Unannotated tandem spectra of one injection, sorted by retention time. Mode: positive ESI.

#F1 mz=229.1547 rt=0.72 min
major (> 30 %): 229.156 / 149.061
moderate (5–30 %): 105.035 / 142.084 / 102.967 / 150.065 / 182.117 / 126.049 / 123.050 / 176.978

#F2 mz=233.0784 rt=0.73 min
major (> 30 %): 84.959 / 233.079 / 143.997
moderate (5–30 %): 181.040 / 87.099 / 125.988 / 209.063 / 86.095 / 137.098 / 155.004

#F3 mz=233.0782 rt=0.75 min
major (> 30 %): 233.080 / 84.959
moderate (5–30 %): 143.995 / 100.968 / 193.002 / 105.036 / 163.029 / 211.010 / 186.112 / 126.990

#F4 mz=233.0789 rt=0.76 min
major (> 30 %): 233.080 / 84.959 / 105.034
moderate (5–30 %): 143.996 / 125.985 / 86.095 / 100.992 / 142.086 / 162.967 / 88.037

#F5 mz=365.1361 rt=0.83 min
major (> 30 %): 365.137
moderate (5–30 %): 121.062 / 329.169 / 311.158 / 283.800 / 244.959 / 111.045 / 219.132 / 339.093 / 275.897

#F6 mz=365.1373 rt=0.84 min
major (> 30 %): 365.139
moderate (5–30 %): 329.168 / 200.129 / 81.033 / 281.164 / 180.081 / 245.117 / 246.073 / 310.137 / 116.066

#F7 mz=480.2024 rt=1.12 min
major (> 30 %): 120.081 / 166.087
moderate (5–30 %): 121.085 / 384.012 / 150.063 / 337.106 / 129.019 / 239.138 / 308.960
minor (≤ 5 %): 289.095

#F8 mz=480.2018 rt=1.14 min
major (> 30 %): 166.086 / 120.080
moderate (5–30 %): 167.087 / 150.067 / 216.823
minor (≤ 5 %): 121.082 / 316.024 / 325.968 / 99.078 / 111.089

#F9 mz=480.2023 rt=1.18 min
major (> 30 %): 166.088 / 120.080 / 167.090
moderate (5–30 %): 149.059 / 121.082 / 193.083 / 237.143 / 116.065 / 121.063 / 403.161

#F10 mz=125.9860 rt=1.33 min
major (> 30 %): 84.958
moderate (5–30 %): 99.005 / 79.113 / 88.023 / 102.969
minor (≤ 5 %): 110.997 / 109.025 / 112.962 / 97.026

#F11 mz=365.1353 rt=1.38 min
major (> 30 %): 365.135
moderate (5–30 %): 281.148 / 154.086 / 126.054 / 112.071 / 243.097 / 85.066 / 263.142 / 266.127 / 184.971

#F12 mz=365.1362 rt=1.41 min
major (> 30 %): 365.138
moderate (5–30 %): 281.152 / 329.172 / 86.096 / 335.979
minor (≤ 5 %): 211.052 / 243.094 / 177.023 / 199.107 / 83.051

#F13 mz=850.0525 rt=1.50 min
major (> 30 %): 808.001 / 675.985 / 809.002
moderate (5–30 %): 227.923 / 246.923 / 154.993 / 850.056 / 469.964 / 724.144 / 240.141

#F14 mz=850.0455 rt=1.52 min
major (> 30 %): 808.000
moderate (5–30 %): 809.008 / 675.994 / 246.923 / 850.036 / 247.934 / 245.936 / 563.987 / 319.933 / 328.140

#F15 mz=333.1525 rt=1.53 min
major (> 30 %): 149.059
moderate (5–30 %): 105.032 / 150.062
minor (≤ 5 %): 130.055 / 106.038

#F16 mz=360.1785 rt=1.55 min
major (> 30 %): 163.076 / 105.034
moderate (5–30 %): 234.848 / 206.996 / 265.928 / 295.196 / 243.180 / 211.099 / 186.076 / 148.115

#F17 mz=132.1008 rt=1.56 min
major (> 30 %): 86.097 / 84.959
moderate (5–30 %): 132.100 / 113.963 / 87.100

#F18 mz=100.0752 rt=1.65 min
major (> 30 %): 100.074
moderate (5–30 %): 96.531 / 82.064

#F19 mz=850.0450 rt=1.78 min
major (> 30 %): 807.999
moderate (5–30 %): 247.930 / 245.941 / 850.048 / 808.999 / 675.985 / 228.912 / 672.575 / 523.957 / 317.929

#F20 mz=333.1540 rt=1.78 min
major (> 30 %): 149.059
moderate (5–30 %): 105.035 / 150.062

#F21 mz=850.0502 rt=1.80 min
major (> 30 %): 808.000
moderate (5–30 %): 809.006 / 675.992 / 850.042 / 246.928 / 563.959 / 248.913 / 451.952 / 227.923 / 320.915

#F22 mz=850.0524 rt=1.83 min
major (> 30 %): 807.999
moderate (5–30 %): 809.001 / 850.048 / 563.970 / 319.930 / 360.935 / 353.938 / 243.938 / 233.077 / 246.925

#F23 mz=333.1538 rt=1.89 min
major (> 30 %): 149.059
moderate (5–30 %): 105.033 / 150.063

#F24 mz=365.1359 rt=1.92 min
major (> 30 %): 365.138
moderate (5–30 %): 281.153 / 311.160 / 329.166 / 188.088
minor (≤ 5 %): 163.135 / 186.092 / 230.075 / 312.167 / 145.079

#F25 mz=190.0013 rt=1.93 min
major (> 30 %): 84.959
moderate (5–30 %): 179.021 / 181.038 / 131.954 / 143.989 / 154.084 / 145.015 / 158.081 / 131.072 / 102.968

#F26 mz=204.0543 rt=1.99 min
major (> 30 %): 84.959
moderate (5–30 %): 118.936 / 158.988 / 136.949 / 74.974 / 134.973 / 91.043 / 160.084 / 100.935 / 170.960

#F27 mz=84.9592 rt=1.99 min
major (> 30 %): 84.959
moderate (5–30 %): 84.080

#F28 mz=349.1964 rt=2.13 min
major (> 30 %): 295.165 / 186.111 / 313.173 / 150.091
moderate (5–30 %): 268.154 / 151.094 / 189.126 / 267.131 / 331.182 / 144.072

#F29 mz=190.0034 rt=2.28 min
major (> 30 %): 84.958
moderate (5–30 %): 125.984 / 181.038 / 143.996 / 160.975 / 130.942 / 140.077 / 164.032 / 164.983 / 98.975

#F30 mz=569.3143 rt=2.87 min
major (> 30 %): 569.315
moderate (5–30 %): 567.287
minor (≤ 5 %): 566.286 / 211.072 / 323.152 / 143.117 / 288.173 / 324.149 / 200.128 / 89.060

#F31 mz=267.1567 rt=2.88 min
major (> 30 %): 267.159
moderate (5–30 %): 249.108 / 248.162 / 250.157 / 125.063
minor (≤ 5 %): 247.027 / 81.070 / 124.047 / 233.112 / 145.102

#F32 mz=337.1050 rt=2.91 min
major (> 30 %): 337.104
moderate (5–30 %): 335.154 / 89.059 / 121.065 / 120.079 / 335.198 / 86.095 / 322.199 / 319.199 / 221.163

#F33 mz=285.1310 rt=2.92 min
major (> 30 %): 285.132
moderate (5–30 %): 123.040 / 137.097 / 240.195 / 81.069 / 116.072 / 252.174 / 242.210 / 224.164 / 172.134

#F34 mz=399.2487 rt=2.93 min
major (> 30 %): 399.247
moderate (5–30 %): 397.239 / 381.239 / 221.165 / 249.161 / 267.170 / 123.082 / 217.086 / 138.080 / 397.180

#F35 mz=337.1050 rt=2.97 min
major (> 30 %): 337.106
moderate (5–30 %): 319.208 / 335.184 / 85.027 / 301.165 / 317.161 / 105.069
minor (≤ 5 %): 237.141 / 318.239 / 204.139

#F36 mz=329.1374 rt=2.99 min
major (> 30 %): 237.090 / 327.230 / 311.128 / 275.109 / 211.076 / 149.059 / 199.076 / 165.067 / 301.135 / 219.081

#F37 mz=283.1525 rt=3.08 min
major (> 30 %): 283.152
moderate (5–30 %): 81.070 / 245.071 / 95.056 / 160.992 / 123.118 / 267.167 / 268.200 / 133.053 / 281.219

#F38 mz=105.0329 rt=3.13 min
major (> 30 %): 105.033
moderate (5–30 %): 77.038 / 95.049

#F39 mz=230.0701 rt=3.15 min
major (> 30 %): 105.033
moderate (5–30 %): 215.022 / 230.071 / 106.036 / 149.058 / 179.000 / 150.063 / 197.014 / 100.991 / 207.056

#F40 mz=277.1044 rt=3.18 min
major (> 30 %): 277.105
moderate (5–30 %): 247.089 / 137.048 / 259.085 / 144.079 / 145.102 / 259.148 / 120.077 / 107.083 / 206.086

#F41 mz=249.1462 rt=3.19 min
major (> 30 %): 249.146
moderate (5–30 %): 163.026 / 187.145 / 181.068 / 160.109 / 202.035 / 241.127 / 149.016 / 165.021 / 133.043

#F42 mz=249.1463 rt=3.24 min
major (> 30 %): 249.148
moderate (5–30 %): 99.006 / 190.101 / 247.078 / 93.068 / 127.052 / 160.057 / 144.083 / 235.101 / 149.124

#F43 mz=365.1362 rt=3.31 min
major (> 30 %): 365.139
moderate (5–30 %): 363.195 / 179.153
minor (≤ 5 %): 249.146 / 109.063 / 179.005 / 301.184 / 331.180 / 331.145 / 177.084

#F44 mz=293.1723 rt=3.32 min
major (> 30 %): 293.173
moderate (5–30 %): 277.230 / 137.096 / 105.073 / 165.141 / 211.076 / 249.234 / 278.234 / 232.092 / 131.074

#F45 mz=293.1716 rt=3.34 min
major (> 30 %): 293.175 / 277.226
moderate (5–30 %): 81.071 / 125.058 / 283.034 / 123.088 / 117.071 / 179.143 / 119.003 / 167.146

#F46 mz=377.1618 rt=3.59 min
major (> 30 %): 258.101
moderate (5–30 %): 197.012 / 179.001 / 197.083 / 160.991 / 215.023 / 105.033 / 206.088 / 259.105
minor (≤ 5 %): 295.086

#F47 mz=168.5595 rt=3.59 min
major (> 30 %): 105.033
moderate (5–30 %): 106.037 / 166.055 / 115.007 / 77.039 / 133.019 / 141.092 / 112.989 / 151.030
minor (≤ 5 %): 102.970

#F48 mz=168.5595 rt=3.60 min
major (> 30 %): 105.033
moderate (5–30 %): 157.051 / 166.057 / 148.045
minor (≤ 5 %): 77.040 / 131.002 / 133.014 / 115.008 / 122.107

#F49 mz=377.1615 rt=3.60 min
major (> 30 %): 258.102
moderate (5–30 %): 179.002 / 197.014 / 259.102 / 215.022 / 160.992 / 295.086
minor (≤ 5 %): 105.033 / 197.085 / 161.994

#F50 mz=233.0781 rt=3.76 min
major (> 30 %): 233.079
moderate (5–30 %): 129.127 / 200.083 / 210.103 / 210.944 / 139.110 / 144.080 / 112.989 / 208.978 / 231.096

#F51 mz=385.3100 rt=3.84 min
major (> 30 %): 385.309 / 349.291 / 105.070
moderate (5–30 %): 157.096 / 367.299 / 79.053 / 159.119 / 201.160 / 137.055 / 86.094

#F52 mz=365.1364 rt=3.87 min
major (> 30 %): 365.139
moderate (5–30 %): 85.029 / 290.185 / 123.086 / 348.264 / 323.086 / 320.219 / 352.184 / 183.090
minor (≤ 5 %): 95.014

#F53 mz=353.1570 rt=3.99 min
major (> 30 %): 353.158
moderate (5–30 %): 121.101 / 214.107 / 351.195
minor (≤ 5 %): 150.092 / 107.086 / 105.072 / 167.100 / 83.084 / 101.057

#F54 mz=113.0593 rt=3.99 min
major (> 30 %): 113.060
moderate (5–30 %): 90.939 / 90.926 / 110.912
minor (≤ 5 %): 108.958

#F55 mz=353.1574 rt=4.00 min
major (> 30 %): 353.158
moderate (5–30 %): 150.094 / 351.183 / 351.225 / 107.084 / 239.185 / 145.099 / 134.056 / 351.296 / 322.206

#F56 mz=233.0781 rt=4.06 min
major (> 30 %): 233.079 / 121.063 / 171.048
moderate (5–30 %): 162.043 / 153.039 / 84.960 / 179.000 / 147.077 / 175.016 / 194.995

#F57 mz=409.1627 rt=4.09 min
major (> 30 %): 409.164
moderate (5–30 %): 189.168 / 105.071 / 407.212
minor (≤ 5 %): 353.245 / 119.086 / 93.072 / 155.109 / 109.101 / 247.048

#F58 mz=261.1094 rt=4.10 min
major (> 30 %): 261.113
moderate (5–30 %): 191.093 / 149.133 / 219.094 / 99.043 / 185.048 / 194.065 / 177.087 / 227.175 / 145.093

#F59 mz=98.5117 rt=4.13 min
major (> 30 %): 87.004
moderate (5–30 %): 96.014 / 77.996 / 95.009
minor (≤ 5 %): 88.023

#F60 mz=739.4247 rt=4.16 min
major (> 30 %): 251.180 / 269.195 / 739.429 / 395.298 / 129.052 / 595.306 / 413.311 / 195.115 / 287.199
moderate (5–30 %): 167.085

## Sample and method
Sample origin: Homo sapiens
Mass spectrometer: maXis
Recent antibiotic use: <6 months
Material: stool
Extract: ethanol extraction
Project: CMI - UVA Fecal Metabolomics 10.11.2018
Keywords: CMI, GNPS, Fecal, Metabolomics
